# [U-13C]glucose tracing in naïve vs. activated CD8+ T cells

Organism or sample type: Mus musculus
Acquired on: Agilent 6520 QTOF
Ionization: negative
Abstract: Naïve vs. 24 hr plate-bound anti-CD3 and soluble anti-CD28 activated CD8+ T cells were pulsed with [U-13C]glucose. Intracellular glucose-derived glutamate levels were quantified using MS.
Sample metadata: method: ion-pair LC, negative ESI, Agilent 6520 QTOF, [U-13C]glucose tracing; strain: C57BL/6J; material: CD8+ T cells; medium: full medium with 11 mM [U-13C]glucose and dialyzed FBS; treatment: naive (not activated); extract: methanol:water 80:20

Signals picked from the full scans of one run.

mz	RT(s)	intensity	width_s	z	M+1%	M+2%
1096.620	392	1.2e3	1	-	-	-
746.758	392	1.2e3	2	-	-	-
458.852	392	1.2e3	3	-	-	-
1165.610	392	2.3e3	1	-	-	-
1049.314	392	1.8e3	1	-	-	-
1129.287	392	1.6e3	1	-	-	-
1225.594	392	1.6e3	2	-	-	-
218.932	392	1.3e3	3	-	-	-
842.065	392	1.1e3	1	-	-	-
338.890	392	1.1e3	2	-	-	-
1441.857	392	1.1e3	1	-	-	-
505.837	392	1.9e3	2	-	-	-
866.718	392	1.2e3	1	-	-	-
615.820	392	2.0e3	5	-	-	-
676.792	392	1.5e3	2	-	-	-
1299.927	392	1.4e3	1	-	-	-
292.927	392	1.3e3	1	-	-	-
555.834	392	1.3e3	1	-	-	-
158.925	392	1.2e3	1	-	-	-
724.783	392	1.1e3	3	-	-	-
178.940	393	3.1e3	2	-	-	-
735.778	393	2.0e3	4	-	-	-
876.703	393	2.7e3	1	-	-	-
874.710	393	1.4e3	1	-	-	-
1041.986	393	1.3e3	1	-	-	-
281.044	393	1.3e3	3	-	-	-
291.036	393	1.2e3	1	-	-	-
578.808	393	1.2e3	2	-	-	-
756.742	394	3.4e3	1	-	-	-
707.756	394	3.4e3	3	1	16	-
1056.641	394	2.8e3	1	-	-	-
281.048	394	1.7e3	3	-	-	-
947.671	394	1.5e3	2	-	-	-
1067.637	394	1.4e3	1	-	-	-
192.023	394	1.2e3	1	-	-	-
587.796	394	3.5e3	3	-	-	-
647.776	394	3.2e3	3	-	-	-
860.688	394	3.2e3	3	-	-	-
767.734	394	2.3e3	4	-	-	-
827.715	394	1.9e3	3	1	29	-
778.724	394	1.7e3	3	-	-	-
1078.625	394	1.4e3	2	-	-	-
969.656	394	1.3e3	2	-	-	-
467.837	394	1.1e3	3	-	-	-
538.807	394	3.1e3	3	-	-	-
658.766	394	2.7e3	3	-	-	-
958.665	394	2.1e3	4	-	-	-
110.045	394	1.7e3	3	-	-	-
729.735	394	1.5e3	3	-	-	-
789.717	394	1.4e3	2	-	-	-
898.681	394	1.3e3	2	-	-	-
544.953	394	3.4e3	2	-	-	-
527.817	394	3.3e3	3	-	-	-
215.032	394	3.0e3	2	-	-	-
238.911	394	2.7e3	2	-	-	-
136.051	394	2.5e3	3	-	-	-
669.759	394	2.3e3	2	-	-	-
609.778	394	2.3e3	2	-	-	-
154.062	394	1.9e3	3	-	-	-
61.989	394	1.8e3	2	-	-	-
784.693	394	1.5e3	2	-	-	-
560.789	394	1.5e3	2	-	-	-
89.042	394	1.3e3	3	-	-	-
909.674	394	1.2e3	3	-	-	-
800.709	394	1.2e3	3	-	-	-
402.834	394	1.2e3	2	-	-	-
193.982	394	1.1e3	1	-	-	-
100.030	394	1.1e3	2	-	-	-
849.696	394	1.1e3	3	-	-	-
642.751	395	3.2e3	2	-	-	-
566.934	395	2.6e3	2	-	-	-
522.792	395	2.4e3	3	-	-	-
217.026	395	2.4e3	2	-	-	-
549.800	395	2.2e3	2	-	-	-
882.669	395	2.2e3	3	-	-	-
230.078	395	2.1e3	3	-	-	-
186.938	395	1.8e3	2	-	-	-
680.748	395	1.5e3	2	-	-	-
260.892	395	1.4e3	2	-	-	-
544.774	395	1.1e3	2	-	-	-
402.830	395	1.1e3	2	-	-	-
380.851	395	3.0e3	2	-	-	-
124.007	395	2.9e3	4	-	-	-
225.056	395	2.0e3	2	-	-	-
980.651	395	1.3e3	3	-	-	-
664.735	395	1.3e3	2	-	-	-
489.819	395	1.2e3	2	-	-	-
420.144	395	1.3e3	3	-	-	-
254.926	395	3.0e3	4	-	-	-
248.962	395	1.7e3	3	-	-	-
322.912	395	1.4e3	4	-	-	-
266.905	396	1.8e3	5	-	-	-
328.880	396	1.6e3	4	-	-	-
396.863	396	1.2e3	2	-	-	-
322.916	396	1.2e3	3	-	-	-
166.017	396	1.1e3	3	-	-	-
132.867	396	2.4e3	5	-	-	-
156.926	396	1.5e3	2	-	-	-
373.123	396	1.4e3	4	-	-	-
134.866	396	2.3e3	18	-	-	-
404.874	396	2.1e3	3	-	-	-
352.901	397	2.0e3	4	-	-	-
426.857	397	1.9e3	3	-	-	-
448.839	397	1.2e3	2	-	-	-
394.846	397	1.7e3	4	-	-	-
102.956	397	1.1e3	5	-	-	-
663.789	397	1.1e3	3	-	-	-
132.945	397	2.0e3	4	-	-	-
274.886	397	1.8e3	4	-	-	-
532.841	397	1.3e3	4	-	-	-
156.924	397	2.0e3	5	-	-	-
287.051	399	1.9e3	2	-	-	-
292.069	399	1.5e3	1	-	-	-
111.014	399	1.3e3	3	-	-	-
767.820	399	1.5e3	3	-	-	-
179.055	399	2.5e3	3	-	-	-
647.861	400	2.4e3	3	1	16	-
625.875	400	2.1e3	3	-	-	-
236.015	400	1.4e3	2	-	-	-
168.027	400	1.9e3	3	-	-	-
669.844	400	1.1e3	3	-	-	-
204.004	400	3.2e3	3	-	-	-
576.981	400	2.9e3	2	-	-	-
359.044	400	1.9e3	2	-	-	-
479.001	400	1.9e3	2	-	-	-
598.963	400	1.6e3	2	-	-	-
129.034	400	1.4e3	2	-	-	-
206.003	400	1.4e3	3	-	-	-
696.935	400	1.3e3	2	1	21	-
363.979	400	2.3e3	3	-	-	-
269.978	400	1.4e3	3	-	-	-
69.069	401	1.2e3	1	-	-	-
198.038	401	1.6e3	3	-	-	-
196.034	401	1.1e3	7	-	-	-
807.891	401	1.1e3	3	-	-	-
665.953	402	2.8e3	2	-	-	-
567.973	402	2.2e3	3	-	-	-
310.085	402	2.0e3	2	1	33	-
250.009	402	1.5e3	4	-	-	-
687.934	402	1.3e3	3	-	-	-
567.977	402	2.5e3	3	-	-	-
548.000	402	1.1e3	1	-	-	-
635.138	402	1.1e3	2	-	-	-
643.973	402	1.9e3	2	-	-	-
785.914	402	1.9e3	2	1	27	25
524.014	402	1.4e3	3	1	30	-
404.054	402	2.7e3	2	-	-	-
621.992	402	1.2e3	2	-	-	-
195.030	403	2.3e3	5	-	-	-
114.990	404	1.7e3	15	-	-	-
305.997	404	2.2e3	3	-	-	-
156.925	404	1.7e3	7	-	-	-
477.926	404	2.0e3	3	-	-	-
357.968	405	3.1e3	3	-	-	-
478.827	405	2.5e3	5	-	-	-
74.024	405	1.7e3	3	-	-	-
217.027	405	1.2e3	1	-	-	-
176.009	405	2.0e3	3	-	-	-
259.091	405	2.0e3	2	-	-	-
499.909	405	1.3e3	3	-	-	-
274.887	405	1.7e3	7	-	-	-
394.846	405	1.5e3	6	-	-	-
718.744	405	1.6e3	5	-	-	-
248.964	406	1.7e3	5	-	-	-
180.974	406	1.2e3	7	-	-	-
352.900	406	1.1e3	4	-	-	-
232.943	407	3.2e3	7	-	-	-
358.869	407	1.2e3	5	-	-	-
254.925	407	1.8e3	5	-	-	-
102.956	407	1.5e3	5	-	-	-
174.946	407	1.2e3	6	-	-	-
108.012	408	1.3e3	2	-	-	-
226.980	409	2.3e3	14	-	-	-
195.031	409	1.4e3	4	-	-	-
273.970	409	2.8e3	7	-	-	-
189.989	409	1.8e3	2	-	-	-
484.076	410	2.3e3	2	-	-	-
221.998	410	1.1e3	2	-	-	-
491.906	410	3.3e3	6	1	16	-
513.888	411	1.8e3	6	-	-	-
408.012	411	1.9e3	4	-	-	-
393.929	411	3.0e3	6	-	-	-
409.013	411	1.4e3	4	-	-	-
71.014	412	1.5e3	3	-	-	-
526.968	412	1.2e3	3	1	29	-
611.864	412	1.1e3	6	-	-	-
548.950	412	2.0e3	5	-	-	-
267.071	412	1.8e3	5	-	-	-
331.013	412	2.0e3	4	-	-	-
193.026	413	2.5e3	10	-	-	-
349.966	413	2.4e3	6	-	-	-
526.974	413	1.1e3	1	-	-	-
275.087	413	1.4e3	2	-	-	-
189.989	413	1.8e3	4	-	-	-
221.998	414	1.2e3	2	-	-	-
195.029	414	1.8e3	5	-	-	-
283.052	415	1.8e3	4	-	-	-
114.997	415	1.6e3	3	-	-	-
226.980	415	2.3e3	5	-	-	-
232.943	416	1.4e3	2	-	-	-
982.992	416	1.7e3	5	1	27	-
284.917	416	1.2e3	3	-	-	-
198.918	416	2.7e3	5	-	-	-
132.944	416	1.6e3	5	-	-	-
956.977	416	1.1e3	5	-	-	-
221.051	416	1.3e3	4	-	-	-
154.927	416	2.5e3	4	-	-	-
189.051	417	3.2e3	1	-	-	-
384.980	417	3.5e3	1	-	-	-
300.088	417	2.3e3	1	-	-	-
205.017	418	1.6e3	2	-	-	-
115.000	418	1.2e3	1	-	-	-
172.002	418	1.2e3	4	-	-	-
371.070	418	1.1e3	1	-	-	-
481.163	418	2.6e3	1	-	-	-
181.038	418	2.5e3	1	-	-	-
128.037	418	2.4e3	2	-	-	-
617.131	418	3.1e3	1	-	-	-
477.011	418	2.4e3	1	-	-	-
295.050	418	2.1e3	1	-	-	-
455.025	418	2.0e3	1	-	-	-
109.041	418	1.5e3	2	-	-	-
574.187	418	1.3e3	1	-	-	-
759.252	419	1.7e3	1	1	23	-
1017.330	419	1.2e3	1	-	-	-
479.189	421	2.5e3	6	-	-	-
427.150	422	1.2e3	3	-	-	-
410.099	424	1.4e3	10	-	-	-
248.051	424	1.1e3	4	-	-	-
210.963	425	1.2e3	4	-	-	-
767.207	425	1.1e3	9	-	-	-
306.082	425	1.1e3	6	-	-	-
409.103	425	1.3e3	5	-	-	-
248.054	425	1.2e3	2	-	-	-
343.994	426	1.3e3	3	1	34	-
513.147	426	1.6e3	10	-	-	-
132.041	427	3.3e3	1	-	-	-
114.016	427	2.3e3	3	-	-	-
1017.333	427	1.8e3	3	1	50	31
285.082	427	1.1e3	2	-	-	-
392.123	427	1.2e3	3	-	-	-
199.033	428	2.0e3	4	-	-	-
295.050	428	3.1e3	2	-	-	-
251.004	428	1.7e3	3	-	-	-
877.207	428	1.4e3	2	1	27	-
297.046	428	1.2e3	3	-	-	-
455.028	428	1.2e3	2	-	-	-
373.065	428	1.2e3	2	-	-	-
591.249	428	1.2e3	3	-	-	-
439.082	429	2.6e3	2	1	18	-
341.109	429	2.4e3	2	-	-	-
377.083	429	1.3e3	2	-	-	-
387.114	429	3.4e3	2	-	-	-
439.086	429	2.1e3	3	1	21	-
614.151	429	2.5e3	2	1	24	-
388.148	430	3.2e3	3	-	-	-
871.260	430	1.7e3	1	1	30	-
149.994	430	1.1e3	12	-	-	-
367.061	430	2.3e3	5	1	19	-
389.136	430	1.7e3	3	-	-	-
611.177	430	1.5e3	2	1	24	-
443.053	430	1.1e3	4	-	-	-
559.203	430	2.3e3	2	1	31	-
859.286	430	2.1e3	2	1	41	21
611.171	430	1.6e3	2	1	22	-
402.164	430	1.6e3	3	-	-	-
245.088	430	1.5e3	3	-	-	-
806.279	431	1.4e3	2	1	39	45
624.158	431	1.1e3	3	-	-	-
633.150	431	1.1e3	3	-	-	-
731.130	431	2.0e3	3	1	22	-
709.151	431	1.4e3	3	-	-	-
679.162	431	1.5e3	3	-	-	-
452.048	431	1.9e3	4	-	-	-
360.058	432	1.2e3	5	-	-	-
474.028	432	2.8e3	3	-	-	-
422.058	432	3.5e3	4	-	-	-
572.006	432	1.2e3	3	-	-	-
221.052	433	1.2e3	2	-	-	-
176.935	434	3.4e3	7	-	-	-
247.055	434	1.3e3	3	-	-	-
399.030	434	1.1e3	4	-	-	-
114.991	434	1.7e3	17	-	-	-
323.034	434	2.4e3	3	1	17	-
314.904	434	1.8e3	5	-	-	-
399.025	434	1.3e3	2	-	-	-
198.917	434	1.3e3	6	-	-	-
232.942	435	1.2e3	7	-	-	-
210.962	435	2.4e3	20	-	-	-
284.914	435	1.1e3	5	-	-	-
336.884	436	1.8e3	5	-	-	-
226.979	436	2.4e3	18	-	-	-
154.927	436	1.9e3	7	-	-	-
154.027	436	1.4e3	5	-	-	-
389.126	436	1.2e3	3	-	-	-
451.123	436	1.6e3	3	-	-	-
372.077	437	1.6e3	2	-	-	-
124.007	437	1.4e3	7	-	-	-
221.051	437	1.4e3	4	-	-	-
394.059	437	1.1e3	3	-	-	-
512.202	437	1.2e3	2	-	-	-
453.963	438	1.7e3	4	-	-	-
431.984	438	2.3e3	4	-	-	-
412.037	439	3.2e3	4	-	-	-
360.066	439	1.7e3	4	-	-	-
471.152	439	1.1e3	3	-	-	-
571.044	439	2.4e3	3	-	-	-
168.027	439	2.3e3	1	-	-	-
350.028	439	2.0e3	3	-	-	-
474.132	439	1.4e3	4	-	-	-
549.062	439	2.4e3	2	1	18	-
585.167	439	2.2e3	2	-	-	-
272.006	439	2.1e3	4	-	-	-
607.151	439	1.2e3	2	-	-	-
390.048	439	1.1e3	3	-	-	-
766.153	439	1.1e3	2	-	-	-
607.146	439	1.5e3	3	-	-	-
649.073	440	1.6e3	3	-	-	-
688.125	440	1.4e3	2	-	-	-
411.105	440	1.2e3	2	-	-	-
397.113	440	2.3e3	2	-	-	-
551.231	440	1.8e3	3	-	-	-
411.108	440	1.6e3	3	-	-	-
495.088	440	1.4e3	2	-	-	-
357.046	441	1.1e3	10	-	-	-
378.008	442	1.3e3	5	-	-	-
335.067	443	1.6e3	7	-	-	-
229.066	443	3.3e3	5	-	-	-
957.970	443	2.2e3	41	1	25	-
583.055	443	1.2e3	4	-	-	-
220.032	444	1.7e3	3	-	-	-
296.051	444	1.4e3	5	-	-	-
399.993	444	1.4e3	7	-	-	-
102.956	445	1.3e3	9	-	-	-
348.022	445	1.1e3	7	-	-	-
314.904	445	1.1e3	5	-	-	-
193.062	446	2.2e3	3	-	-	-
154.927	446	1.8e3	8	-	-	-
239.034	447	3.4e3	4	-	-	-
982.991	447	1.5e3	19	-	-	-
220.040	447	1.4e3	2	-	-	-
114.993	447	1.3e3	1	-	-	-
134.865	448	2.0e3	25	-	-	-
229.071	448	2.0e3	2	-	-	-
276.084	448	1.1e3	2	-	-	-
193.028	448	2.1e3	3	-	-	-
220.044	448	1.4e3	2	-	-	-
335.069	448	1.2e3	1	-	-	-
377.084	448	1.2e3	4	-	-	-
221.052	449	2.8e3	3	-	-	-
219.039	449	1.2e3	3	-	-	-
367.105	449	2.7e3	3	1	25	-
591.248	449	2.7e3	2	1	13	-
230.075	449	2.0e3	3	-	-	-
399.154	449	1.7e3	6	-	-	-
275.043	449	2.1e3	9	-	-	-
482.129	449	1.3e3	2	-	-	-
323.078	450	3.3e3	5	-	-	-
132.867	450	1.8e3	38	-	-	-
466.013	450	1.2e3	5	-	-	-
335.066	450	1.2e3	3	-	-	-
357.947	450	2.6e3	9	-	-	-
422.971	450	2.3e3	7	-	-	-
275.986	450	1.3e3	6	-	-	-
444.032	451	2.6e3	4	-	-	-
219.978	451	2.4e3	5	-	-	-
254.005	451	1.2e3	5	-	-	-
520.947	452	1.1e3	6	-	-	-
288.085	452	1.5e3	4	-	-	-
354.064	452	1.4e3	8	-	-	-
197.969	453	2.1e3	12	-	-	-
379.926	453	1.5e3	11	-	-	-
226.979	454	2.6e3	24	-	-	-
114.990	456	1.8e3	11	-	-	-
467.141	456	2.9e3	9	-	-	-
116.928	456	1.9e3	31	-	-	-
450.121	457	1.1e3	2	-	-	-
614.125	457	1.3e3	7	-	-	-
388.123	457	1.1e3	5	-	-	-
416.145	458	1.5e3	6	-	-	-
591.248	458	2.1e3	4	1	14	-
450.117	458	1.3e3	2	-	-	-
391.122	458	3.0e3	6	-	-	-
353.149	458	2.8e3	3	-	-	-
229.091	458	1.4e3	8	-	-	-
399.154	459	3.5e3	3	-	-	-
185.075	459	1.3e3	4	-	-	-
313.134	460	1.3e3	3	-	-	-
114.990	460	1.6e3	12	-	-	-
335.136	461	1.1e3	6	-	-	-
307.113	461	1.7e3	3	-	-	-
211.075	462	2.0e3	3	-	-	-
259.968	463	2.2e3	7	-	-	-
351.071	465	1.4e3	9	-	-	-
180.974	466	1.1e3	10	-	-	-
258.038	466	1.1e3	4	-	-	-
154.926	466	1.4e3	14	-	-	-
102.955	466	1.3e3	15	-	-	-
560.141	468	1.6e3	3	1	26	-
174.949	468	1.1e3	16	-	-	-
